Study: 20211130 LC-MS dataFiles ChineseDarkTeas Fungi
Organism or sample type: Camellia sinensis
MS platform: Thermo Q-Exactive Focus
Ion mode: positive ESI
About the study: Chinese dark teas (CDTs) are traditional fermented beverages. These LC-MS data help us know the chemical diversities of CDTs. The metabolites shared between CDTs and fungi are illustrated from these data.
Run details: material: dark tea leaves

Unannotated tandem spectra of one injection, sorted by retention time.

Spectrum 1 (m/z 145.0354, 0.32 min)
60.9869|31; 72.0811|22; 78.9972|72; 80.9928|30; 97.0078|163; 99.0034|69; 100.1123|180; 104.0087|41; 121.9664|22; 122.0195|999

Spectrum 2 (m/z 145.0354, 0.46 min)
60.9869|33; 72.0810|23; 78.9973|85; 80.9928|32; 97.0078|132; 99.0034|70; 100.1123|162; 104.0088|49; 122.0195|999

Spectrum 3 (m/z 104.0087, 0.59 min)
58.0655|74; 60.0811|27; 60.9580|149; 60.9869|38; 78.9972|194; 80.9930|46; 81.0145|43; 82.9753|22; 97.0078|999; 99.0034|371

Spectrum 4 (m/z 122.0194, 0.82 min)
60.9868|46; 78.9972|109; 80.9927|45; 97.0078|259; 99.0035|131; 104.0086|50; 120.0237|5; 122.0195|999

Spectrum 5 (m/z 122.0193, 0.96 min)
60.9868|45; 78.9972|90; 80.9927|31; 97.0078|245; 99.0035|126; 104.0086|38; 122.0195|999

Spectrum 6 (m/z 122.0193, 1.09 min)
60.9868|31; 78.9973|74; 80.9928|35; 97.0078|284; 99.0035|146; 104.0087|45; 120.0238|10; 122.0195|999

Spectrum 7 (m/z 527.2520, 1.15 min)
191.0766|407; 207.8707|46; 246.0681|59; 302.9749|54; 314.6769|51; 359.1645|280; 527.2525|999

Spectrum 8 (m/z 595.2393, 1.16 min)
191.0769|653; 265.8965|22; 283.3058|22; 359.1654|234; 427.1515|159; 527.2525|999; 588.4506|22; 595.2394|194

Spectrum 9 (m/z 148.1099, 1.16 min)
84.0810|300; 85.0843|999; 130.0865|22; 131.0899|338

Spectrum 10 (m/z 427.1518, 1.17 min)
72.0417|27; 181.9588|21; 191.0768|999; 250.8986|26; 359.1644|683; 373.6535|31; 427.1528|668

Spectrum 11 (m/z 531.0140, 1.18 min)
191.0768|999; 259.0638|81; 327.0518|979; 395.0398|150; 463.0263|118; 531.0124|29

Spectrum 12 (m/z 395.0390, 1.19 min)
90.8991|25; 191.0769|999; 259.0646|126; 271.3133|26; 327.0518|411
